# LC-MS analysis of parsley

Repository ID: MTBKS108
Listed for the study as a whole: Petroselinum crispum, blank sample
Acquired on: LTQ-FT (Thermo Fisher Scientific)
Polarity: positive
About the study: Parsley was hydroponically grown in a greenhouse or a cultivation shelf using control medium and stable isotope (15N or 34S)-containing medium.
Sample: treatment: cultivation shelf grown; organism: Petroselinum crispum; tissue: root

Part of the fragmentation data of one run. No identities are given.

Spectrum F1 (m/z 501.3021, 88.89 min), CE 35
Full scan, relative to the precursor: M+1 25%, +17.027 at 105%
333.387 24
357.307 23
387.275 23
402.856 54
417.452 60
419.437 85
459.498 49
460.238 33
468.956 28
469.564 28
482.219 70
483.449 100
484.714 23
486.333 59

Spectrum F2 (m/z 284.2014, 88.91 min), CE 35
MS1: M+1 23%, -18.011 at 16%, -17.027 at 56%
130.041 21
156.017 33
156.971 100
158.070 13
168.083 9
172.080 13
186.153 21
198.125 10
199.043 18
200.155 30
242.226 19
254.307 18
256.215 88
266.200 17

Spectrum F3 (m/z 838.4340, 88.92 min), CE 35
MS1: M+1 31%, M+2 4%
489.304 2
531.404 23
563.376 2
606.374 5
665.548 2
677.458 46
691.488 18
709.451 100
763.571 28
777.587 4
794.390 2
806.316 4
819.964 4
820.586 7

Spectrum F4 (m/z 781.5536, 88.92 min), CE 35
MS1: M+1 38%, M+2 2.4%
468.401 42
489.315 32
500.542 22
543.746 38
557.556 27
563.373 18
643.758 18
654.652 22
696.528 20
722.556 32
744.067 21
761.526 34
762.856 62
763.545 100

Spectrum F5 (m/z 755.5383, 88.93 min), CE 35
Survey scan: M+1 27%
430.338 31
489.831 48
494.130 39
497.387 64
499.572 51
512.903 42
530.549 48
584.602 67
629.743 55
635.417 49
684.670 42
710.307 96
737.975 100
739.507 34

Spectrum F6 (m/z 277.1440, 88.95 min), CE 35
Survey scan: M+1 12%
82.943 100
104.861 2
167.050 3
177.107 3
195.123 13
207.184 4
208.082 2
215.043 2
217.106 3
221.148 3
235.239 29
236.076 6
241.224 2
259.141 18

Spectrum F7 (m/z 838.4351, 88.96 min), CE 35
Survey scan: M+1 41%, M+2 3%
393.329 2
489.371 2
499.479 3
531.483 18
606.416 3
677.539 38
691.438 23
709.480 100
763.395 21
777.707 2
794.697 4
806.513 3
820.429 8
821.520 2

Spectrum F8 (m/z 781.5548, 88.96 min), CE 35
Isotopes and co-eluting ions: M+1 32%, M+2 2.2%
468.439 30
500.398 16
501.385 23
525.199 18
569.653 18
615.789 18
619.811 17
652.654 16
687.925 20
704.635 23
709.265 17
762.973 100
764.550 26
773.095 22

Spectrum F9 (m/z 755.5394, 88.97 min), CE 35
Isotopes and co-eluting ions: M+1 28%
393.150 24
465.424 28
488.716 30
496.255 26
500.383 30
503.535 35
511.475 25
518.562 25
576.576 26
625.396 19
724.019 45
732.608 36
738.006 45
738.635 100

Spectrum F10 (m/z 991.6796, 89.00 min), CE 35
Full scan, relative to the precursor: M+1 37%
419.186 1
478.474 50
496.490 100
510.398 6
599.383 11
932.690 3
970.991 1
973.076 1

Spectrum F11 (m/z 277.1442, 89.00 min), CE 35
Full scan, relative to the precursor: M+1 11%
82.959 100
145.082 2
147.951 2
153.083 3
163.194 5
189.155 4
195.143 14
203.152 4
208.089 4
221.186 9
235.165 68
236.138 5
249.205 10
259.260 39

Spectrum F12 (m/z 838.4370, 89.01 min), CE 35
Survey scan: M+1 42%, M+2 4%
499.356 2
531.464 18
581.491 1
606.458 4
677.553 38
691.481 20
692.463 2
709.438 100
763.394 19
764.593 1
777.509 3
805.379 2
806.507 4
820.395 13

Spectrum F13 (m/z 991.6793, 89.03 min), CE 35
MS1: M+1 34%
478.428 36
496.442 100
510.516 6
599.410 6
678.119 1
902.684 1
973.549 1

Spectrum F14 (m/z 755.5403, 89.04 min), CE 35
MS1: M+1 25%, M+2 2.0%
292.102 39
387.243 43
493.190 38
496.332 39
597.490 57
634.620 50
665.860 49
667.224 46
709.775 56
710.710 57
727.424 50
733.889 56
736.767 100
737.503 95

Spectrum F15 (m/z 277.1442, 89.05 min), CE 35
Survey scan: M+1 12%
82.891 59
149.923 7
153.074 7
207.146 6
217.220 9
219.197 10
221.182 19
233.128 9
235.208 100
236.001 11
240.260 8
248.263 10
249.220 14
259.250 28

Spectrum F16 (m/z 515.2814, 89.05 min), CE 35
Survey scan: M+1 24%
287.243 15
307.309 19
401.392 46
403.325 51
415.370 43
416.241 96
417.304 22
431.429 50
433.351 100
478.533 15
485.374 26
486.342 22
487.469 17
497.405 30

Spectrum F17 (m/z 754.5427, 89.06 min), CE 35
299.073 16
473.242 25
540.043 21
557.996 20
559.473 17
578.414 16
606.379 21
642.902 27
664.616 19
719.962 40
735.188 33
736.683 100
737.436 17
742.612 29

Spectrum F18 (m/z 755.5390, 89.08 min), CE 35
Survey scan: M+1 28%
371.338 11
492.429 9
499.518 22
547.431 10
551.389 12
592.078 10
655.698 10
657.815 11
666.848 10
708.567 13
732.007 12
736.555 24
737.574 100
745.798 17

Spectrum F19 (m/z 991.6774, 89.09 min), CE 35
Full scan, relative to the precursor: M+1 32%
478.433 39
496.441 100
510.400 6
599.386 11
880.048 2
973.708 2

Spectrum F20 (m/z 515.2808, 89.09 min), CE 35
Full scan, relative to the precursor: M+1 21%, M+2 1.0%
303.182 14
307.291 13
401.270 62
403.209 72
405.305 16
415.293 67
416.343 98
417.315 37
431.272 58
432.328 15
433.471 100
457.290 15
486.040 21
487.302 44

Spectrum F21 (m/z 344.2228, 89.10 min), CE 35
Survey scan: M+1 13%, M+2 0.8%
186.071 28
200.028 21
204.102 29
205.940 56
220.087 18
232.098 26
244.075 100
245.061 19
246.128 58
260.155 33
284.232 32
302.292 17
325.254 30
326.200 20

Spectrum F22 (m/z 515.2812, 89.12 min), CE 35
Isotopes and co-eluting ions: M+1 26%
289.208 15
384.411 14
385.374 19
401.329 55
403.313 61
415.197 66
416.293 80
417.324 36
431.386 66
432.348 19
433.331 100
474.297 13
487.415 52
497.377 21

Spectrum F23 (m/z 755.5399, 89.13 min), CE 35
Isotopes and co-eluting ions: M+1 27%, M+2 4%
411.378 30
475.275 44
634.775 51
656.193 27
657.760 46
705.197 35
709.366 42
710.906 27
711.509 27
717.664 27
720.940 54
722.563 27
736.332 97
737.388 100

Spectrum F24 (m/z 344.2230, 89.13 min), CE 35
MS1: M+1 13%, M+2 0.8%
186.073 26
200.156 15
204.044 25
206.052 55
220.168 16
232.095 22
234.167 13
244.126 100
245.146 21
246.098 70
260.244 36
284.200 33
325.288 25
326.307 17

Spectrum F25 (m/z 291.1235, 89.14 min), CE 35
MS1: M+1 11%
109.959 16
134.017 11
150.012 85
164.090 33
176.066 29
193.041 9
209.087 100
231.137 9
233.193 9
235.126 21
249.189 9
263.282 14
272.238 31
273.258 33

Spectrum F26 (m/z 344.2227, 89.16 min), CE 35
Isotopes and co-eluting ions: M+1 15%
186.147 28
200.206 14
204.020 25
206.123 49
220.169 16
232.111 23
244.109 100
245.107 18
246.181 64
260.248 36
284.221 30
302.178 15
325.266 17
326.238 15

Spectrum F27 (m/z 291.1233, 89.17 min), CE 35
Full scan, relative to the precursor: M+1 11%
109.974 13
134.063 12
149.971 76
151.037 8
163.997 29
176.148 22
193.105 7
209.048 100
230.860 12
235.201 20
249.179 10
263.147 15
272.228 26
273.116 27

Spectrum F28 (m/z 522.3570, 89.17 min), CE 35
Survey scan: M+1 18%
184.059 100
337.333 4
383.933 1
390.916 1
406.122 1
450.097 1
462.185 2
504.355 75

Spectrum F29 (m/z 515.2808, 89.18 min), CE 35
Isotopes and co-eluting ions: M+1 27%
386.351 29
401.750 38
402.464 41
404.343 55
415.691 38
416.401 64
417.382 68
431.328 56
432.284 43
433.411 100
434.485 81
486.481 40
488.474 29
498.377 29

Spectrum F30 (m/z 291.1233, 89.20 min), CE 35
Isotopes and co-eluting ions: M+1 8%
109.942 11
134.067 9
149.935 77
164.064 29
176.072 22
193.040 7
195.050 7
209.039 100
231.194 10
235.077 22
249.178 9
263.206 14
272.214 28
273.196 28

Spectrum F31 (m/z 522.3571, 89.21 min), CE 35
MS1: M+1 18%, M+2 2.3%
184.049 100
337.391 2
463.527 2
503.938 5
504.542 78
505.679 1

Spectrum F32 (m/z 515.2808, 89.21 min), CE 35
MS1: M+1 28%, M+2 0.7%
401.308 22
402.410 31
403.286 25
404.163 41
415.312 22
416.350 100
417.355 89
431.232 43
432.338 57
433.482 60
434.356 88
475.255 26
487.295 31
498.347 23

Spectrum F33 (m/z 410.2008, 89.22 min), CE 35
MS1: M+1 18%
226.135 2
230.144 4
242.135 1
282.277 3
289.330 2
306.248 1
308.188 8
332.275 2
336.226 2
340.316 9
360.421 1
364.229 3
378.234 100
392.176 36

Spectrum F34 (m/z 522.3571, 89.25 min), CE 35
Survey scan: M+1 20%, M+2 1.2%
184.004 100
337.339 3
504.490 68
513.428 1

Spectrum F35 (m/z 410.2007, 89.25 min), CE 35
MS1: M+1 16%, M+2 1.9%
209.986 1
230.058 4
242.086 1
282.162 2
308.241 9
332.273 2
336.280 3
340.281 11
360.239 4
363.813 2
364.444 1
378.243 100
382.416 1
392.383 19

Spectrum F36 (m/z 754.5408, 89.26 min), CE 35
224.215 13
427.149 12
434.187 11
469.500 11
492.528 23
593.567 13
624.573 27
625.363 14
685.184 11
708.192 16
719.319 25
721.844 18
723.759 10
736.289 100

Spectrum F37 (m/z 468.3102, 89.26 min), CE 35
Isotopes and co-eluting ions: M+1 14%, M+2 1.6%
302.796 10
320.279 6
327.339 82
334.215 6
338.074 5
342.351 5
383.119 8
426.857 6
433.210 7
437.374 5
440.457 9
450.198 100
451.175 7
453.034 7

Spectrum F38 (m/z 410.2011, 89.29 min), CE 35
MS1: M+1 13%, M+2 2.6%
210.110 1
230.166 4
242.094 2
282.145 1
308.221 10
314.180 1
332.257 2
336.316 1
340.226 12
350.168 2
360.221 2
364.335 3
378.260 100
392.366 24

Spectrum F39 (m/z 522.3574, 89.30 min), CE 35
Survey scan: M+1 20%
183.985 100
185.087 16
246.308 2
262.292 1
264.255 1
344.371 1
478.373 7
504.696 28
505.527 74

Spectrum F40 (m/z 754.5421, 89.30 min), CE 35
241.164 29
453.836 62
492.810 25
542.863 27
607.195 33
625.687 31
640.358 25
661.404 34
679.742 43
697.837 25
708.340 56
710.666 58
718.411 100
736.381 56

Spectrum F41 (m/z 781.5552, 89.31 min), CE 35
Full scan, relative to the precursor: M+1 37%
436.673 23
466.464 18
519.704 16
647.176 16
661.418 16
701.450 16
711.395 28
719.612 20
720.680 40
735.408 39
737.514 68
745.729 18
753.296 19
763.363 100

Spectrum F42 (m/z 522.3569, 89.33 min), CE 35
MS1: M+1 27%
184.019 100
185.088 18
454.696 1
479.444 2
487.585 1
504.377 19
505.490 67
514.236 2

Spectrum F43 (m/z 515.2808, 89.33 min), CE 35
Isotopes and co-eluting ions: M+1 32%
389.827 35
402.354 63
404.412 33
415.391 26
416.362 76
417.320 79
418.208 22
431.328 23
432.331 66
433.421 64
434.388 100
486.909 21
488.321 70
498.479 20

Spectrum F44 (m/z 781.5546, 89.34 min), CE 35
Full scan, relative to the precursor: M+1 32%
502.338 44
565.698 44
625.485 47
636.291 47
686.998 62
691.565 78
709.729 87
719.221 43
719.954 73
722.744 47
724.083 66
749.602 81
758.218 72
763.546 100

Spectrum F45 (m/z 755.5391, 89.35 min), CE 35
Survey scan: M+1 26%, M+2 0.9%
359.198 22
366.215 20
463.461 17
498.522 16
499.450 38
553.402 16
632.265 20
640.888 20
675.407 42
677.549 21
711.341 41
720.548 34
737.394 45
738.346 100

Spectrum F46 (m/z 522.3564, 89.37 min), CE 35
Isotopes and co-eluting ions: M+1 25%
183.972 100
185.037 22
351.407 1
410.892 1
495.695 2
504.428 20
505.498 64

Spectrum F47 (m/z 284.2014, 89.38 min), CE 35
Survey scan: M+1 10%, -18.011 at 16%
129.998 24
156.118 40
157.006 100
158.010 10
172.026 9
185.006 9
186.095 24
199.061 21
200.048 30
242.260 16
248.189 14
254.202 11
256.185 79
266.277 29

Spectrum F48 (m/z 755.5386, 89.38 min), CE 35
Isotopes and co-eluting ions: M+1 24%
479.709 39
490.236 51
518.570 37
519.560 48
550.488 50
551.776 50
579.341 37
591.667 51
597.728 37
633.161 49
651.598 66
665.918 44
710.367 58
737.824 100

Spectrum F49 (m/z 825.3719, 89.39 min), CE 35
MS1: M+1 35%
271.180 100
313.068 5
387.319 3
403.240 4
427.497 3
528.535 3
537.460 3
628.487 2
675.480 6
678.876 4
693.382 82
695.211 2
806.690 7
807.454 4

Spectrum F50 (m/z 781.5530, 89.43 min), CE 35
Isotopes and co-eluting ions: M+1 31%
392.204 17
413.154 15
490.002 23
519.416 34
583.209 18
587.700 24
652.109 27
691.587 19
714.277 17
719.468 59
737.353 15
758.151 33
763.524 100
764.321 25

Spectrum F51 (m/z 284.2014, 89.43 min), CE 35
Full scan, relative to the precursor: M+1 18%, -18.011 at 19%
130.035 23
155.907 36
157.002 100
170.092 14
172.115 17
185.182 14
186.127 22
199.086 22
200.142 33
242.254 16
248.309 29
254.185 17
256.315 99
266.197 43

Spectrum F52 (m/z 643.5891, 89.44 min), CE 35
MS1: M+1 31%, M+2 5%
240.036 26
261.118 16
371.277 13
373.394 17
479.198 22
514.344 19
528.261 19
564.201 17
590.112 15
592.980 15
601.583 13
611.128 30
625.478 100
633.953 27

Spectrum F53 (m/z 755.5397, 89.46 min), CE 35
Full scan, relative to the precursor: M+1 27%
279.348 26
436.267 21
444.812 31
497.411 36
517.417 21
520.397 20
559.749 49
583.543 63
623.654 25
680.116 27
682.186 21
705.015 20
736.911 47
737.533 100

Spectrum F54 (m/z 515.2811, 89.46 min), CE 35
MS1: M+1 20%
289.196 13
317.345 12
385.328 16
401.322 48
403.303 30
415.340 74
416.417 53
417.413 17
431.271 54
433.316 100
473.318 14
487.365 45
497.152 26
500.378 14

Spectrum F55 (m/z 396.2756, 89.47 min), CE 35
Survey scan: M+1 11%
147.016 10
159.077 10
163.090 9
254.229 9
258.303 7
259.270 41
277.136 100
284.266 9
349.972 13
355.077 7
360.982 21
378.342 76
378.992 83
386.767 13

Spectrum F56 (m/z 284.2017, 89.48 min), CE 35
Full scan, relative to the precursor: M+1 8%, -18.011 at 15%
130.004 25
155.956 37
156.997 100
158.074 12
172.081 11
185.047 11
186.082 25
199.088 20
200.083 29
242.133 18
248.314 23
254.178 18
256.297 87
266.108 56

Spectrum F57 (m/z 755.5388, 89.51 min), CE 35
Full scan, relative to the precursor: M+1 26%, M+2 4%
499.591 42
503.210 25
550.667 28
567.434 23
648.653 25
656.772 23
706.644 23
709.978 25
711.377 23
720.952 24
723.392 33
732.419 31
736.552 39
737.543 100

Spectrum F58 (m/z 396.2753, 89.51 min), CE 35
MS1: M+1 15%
159.115 16
177.194 17
185.195 17
187.114 14
188.917 13
215.100 26
217.095 12
259.192 70
277.258 100
343.194 14
350.264 28
361.337 33
368.794 13
379.255 34

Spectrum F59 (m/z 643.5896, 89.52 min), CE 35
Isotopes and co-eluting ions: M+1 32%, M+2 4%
278.987 26
441.292 22
542.447 27
563.809 21
572.404 32
580.508 22
596.900 32
598.551 33
602.235 23
620.185 22
624.726 21
625.427 100
626.466 22
635.941 34

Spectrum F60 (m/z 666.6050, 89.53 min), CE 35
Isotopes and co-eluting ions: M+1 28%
409.726 24
426.967 24
433.245 25
479.363 28
516.811 27
539.706 24
584.779 35
586.872 24
620.347 25
622.388 32
631.062 41
643.760 35
648.383 100
649.313 66

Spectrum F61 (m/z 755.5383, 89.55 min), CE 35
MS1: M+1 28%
217.173 53
220.991 34
285.141 31
373.442 27
508.318 27
607.586 27
613.419 31
679.463 33
708.406 29
714.366 63
719.146 38
721.032 51
736.813 100
737.607 70

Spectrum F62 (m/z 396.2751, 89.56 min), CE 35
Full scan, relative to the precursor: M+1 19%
130.091 4
146.976 10
169.175 6
217.223 7
235.288 8
241.126 5
259.146 28
277.170 80
307.127 6
326.351 5
342.818 4
368.354 8
377.995 69
378.893 100

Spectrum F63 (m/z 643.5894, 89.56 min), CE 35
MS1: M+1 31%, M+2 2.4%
237.069 18
470.366 20
481.541 17
488.968 19
498.227 27
528.312 19
574.844 22
591.610 17
604.867 15
607.443 33
611.333 17
615.689 17
625.625 100
634.544 21

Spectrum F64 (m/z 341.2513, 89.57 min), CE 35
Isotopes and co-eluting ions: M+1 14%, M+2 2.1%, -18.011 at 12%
121.060 3
135.062 2
142.966 1
157.040 2
158.910 1
169.057 2
173.113 3
205.160 1
247.232 4
259.061 2
295.282 3
299.321 5
305.282 5
323.355 100

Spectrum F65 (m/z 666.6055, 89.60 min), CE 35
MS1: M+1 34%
311.719 12
537.526 12
552.810 13
576.589 14
578.780 13
605.197 20
608.069 13
622.478 14
630.284 12
638.780 14
645.673 44
648.319 100
649.800 12
658.018 35

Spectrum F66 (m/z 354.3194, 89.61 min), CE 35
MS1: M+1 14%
128.880 1
295.278 5
313.220 100
331.121 49
336.282 14

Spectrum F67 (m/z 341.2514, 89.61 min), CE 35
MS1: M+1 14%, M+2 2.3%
106.990 1
121.041 2
135.082 2
158.910 2
173.069 3
183.096 2
197.134 1
223.189 2
245.240 2
247.292 4
299.339 4
305.282 4
313.389 2
323.318 100

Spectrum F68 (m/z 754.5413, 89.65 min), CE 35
293.255 17
432.701 25
453.132 17
492.437 20
547.305 22
567.571 21
655.903 18
710.126 19
718.564 60
723.069 19
726.082 35
735.572 17
736.462 100
737.159 31

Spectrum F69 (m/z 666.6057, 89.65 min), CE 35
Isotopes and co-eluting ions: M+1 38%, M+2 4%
239.890 29
265.130 17
464.534 19
493.259 30
504.342 45
584.966 20
603.610 21
621.708 26
622.617 16
632.235 17
633.308 19
648.384 100
650.519 27
658.002 16

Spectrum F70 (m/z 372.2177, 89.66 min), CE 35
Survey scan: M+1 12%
113.943 2
142.045 12
183.979 100
310.339 1
326.037 3
340.316 5
341.718 1
344.383 1
354.250 5

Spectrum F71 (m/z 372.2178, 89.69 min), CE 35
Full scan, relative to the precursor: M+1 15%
113.970 2
141.997 13
183.990 100
312.320 1
326.225 3
340.309 1
344.312 1
354.392 3
362.814 2

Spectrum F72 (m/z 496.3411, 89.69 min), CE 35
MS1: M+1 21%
184.067 45
185.128 2
259.147 2
455.704 1
478.391 66
479.409 100
488.473 2

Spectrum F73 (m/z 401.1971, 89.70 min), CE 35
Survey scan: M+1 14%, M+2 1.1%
123.018 31
151.030 16
154.972 8
168.937 100
185.003 13
212.988 9
215.136 9
301.256 17
313.318 13
317.145 9
331.198 7
339.274 9
382.461 9
383.287 21

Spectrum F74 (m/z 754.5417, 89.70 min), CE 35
253.072 11
335.992 9
418.501 10
461.388 11
492.516 21
502.422 9
538.554 10
607.291 11
633.356 11
656.815 13
661.211 18
710.573 10
725.276 20
736.253 100

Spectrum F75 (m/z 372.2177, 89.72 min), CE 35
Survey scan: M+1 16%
113.973 3
141.988 13
183.945 100
326.088 1
340.311 1
353.417 2
354.352 2

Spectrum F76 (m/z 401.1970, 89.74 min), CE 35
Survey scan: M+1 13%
122.989 31
150.996 11
168.992 100
175.063 13
184.999 15
213.010 10
215.183 7
283.280 6
313.266 19
317.104 9
331.258 8
339.258 10
382.277 7
383.274 26

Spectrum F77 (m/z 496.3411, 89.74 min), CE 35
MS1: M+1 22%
184.031 52
185.026 6
478.449 99
479.452 100
487.914 1

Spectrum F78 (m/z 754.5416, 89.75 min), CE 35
399.104 33
542.226 21
578.320 24
587.152 26
625.152 36
652.080 26
701.447 53
708.077 24
710.957 27
722.365 25
726.791 26
735.763 97
736.549 100
737.550 35

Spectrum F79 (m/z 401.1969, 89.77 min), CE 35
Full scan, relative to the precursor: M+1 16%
122.963 29
150.995 13
154.962 8
169.049 100
175.012 8
184.962 15
213.001 11
215.166 9
243.204 8
283.244 7
313.265 19
317.213 9
339.253 8
383.318 20

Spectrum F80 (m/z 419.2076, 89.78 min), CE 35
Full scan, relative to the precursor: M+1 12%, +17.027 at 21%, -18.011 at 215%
168.990 25
212.904 32
231.006 72
240.177 5
269.118 7
331.412 6
357.257 5
359.749 13
373.207 6
383.345 7
387.279 5
390.207 13
400.358 31
401.261 100

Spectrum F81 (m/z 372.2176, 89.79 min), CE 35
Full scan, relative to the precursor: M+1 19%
114.047 2
114.972 1
141.905 11
142.995 4
183.956 100
185.018 42
354.415 2
355.414 3

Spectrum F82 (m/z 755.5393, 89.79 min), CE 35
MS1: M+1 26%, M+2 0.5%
498.506 21
499.465 92
502.713 26
504.681 34
524.573 21
567.575 20
598.793 30
678.849 20
696.654 36
712.426 31
721.351 52
724.309 36
737.450 37
738.403 100

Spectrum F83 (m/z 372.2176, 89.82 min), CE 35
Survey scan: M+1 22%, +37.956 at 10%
113.950 3
141.995 14
143.047 4
183.992 100
185.097 47
354.347 2
355.246 6

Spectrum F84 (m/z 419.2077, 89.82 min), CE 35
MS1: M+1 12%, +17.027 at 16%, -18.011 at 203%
151.028 5
169.034 27
185.082 6
191.079 6
212.860 39
231.037 100
240.219 7
274.336 11
292.254 6
373.277 14
383.122 8
387.295 12
390.271 14
401.348 79

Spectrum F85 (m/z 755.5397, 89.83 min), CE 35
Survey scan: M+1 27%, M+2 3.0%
385.453 22
424.156 31
479.707 25
486.279 30
497.533 25
618.531 22
654.465 24
693.312 28
694.612 34
706.636 25
715.695 24
724.680 26
737.796 100
738.573 47

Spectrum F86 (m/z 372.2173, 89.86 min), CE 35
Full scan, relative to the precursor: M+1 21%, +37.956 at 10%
113.998 3
141.889 14
142.997 4
183.949 100
185.052 33
354.335 2
355.386 2

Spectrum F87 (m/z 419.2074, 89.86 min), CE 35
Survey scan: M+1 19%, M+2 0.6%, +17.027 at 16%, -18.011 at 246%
169.051 38
212.907 27
225.220 7
231.056 95
279.175 5
359.301 20
369.175 12
373.396 10
374.345 5
383.366 5
390.271 8
391.370 7
401.239 100
402.331 10

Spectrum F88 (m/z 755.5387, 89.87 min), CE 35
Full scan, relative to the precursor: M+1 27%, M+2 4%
221.197 36
354.963 50
500.428 36
501.304 77
511.783 36
561.352 53
599.422 90
611.814 39
657.514 36
696.591 57
705.579 60
712.653 36
714.412 57
738.447 100

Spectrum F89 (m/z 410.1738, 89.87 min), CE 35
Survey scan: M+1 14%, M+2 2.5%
136.969 7
175.144 9
195.040 5
210.140 12
308.215 11
349.399 10
350.148 9
364.340 14
377.195 8
378.285 100
379.302 16
391.478 62
392.360 68
400.295 5

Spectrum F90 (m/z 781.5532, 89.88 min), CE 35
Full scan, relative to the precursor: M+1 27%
249.084 20
437.087 23
502.591 20
531.894 48
547.624 25
560.599 29
587.372 25
652.538 25
694.892 25
720.704 29
749.521 41
755.769 32
762.674 20
763.622 100

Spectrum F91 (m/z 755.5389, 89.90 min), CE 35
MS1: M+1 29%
357.396 15
461.432 12
463.306 12
474.427 26
476.150 12
499.610 15
561.583 30
622.926 12
652.574 13
694.346 13
709.407 26
728.514 19
736.720 30
737.485 100
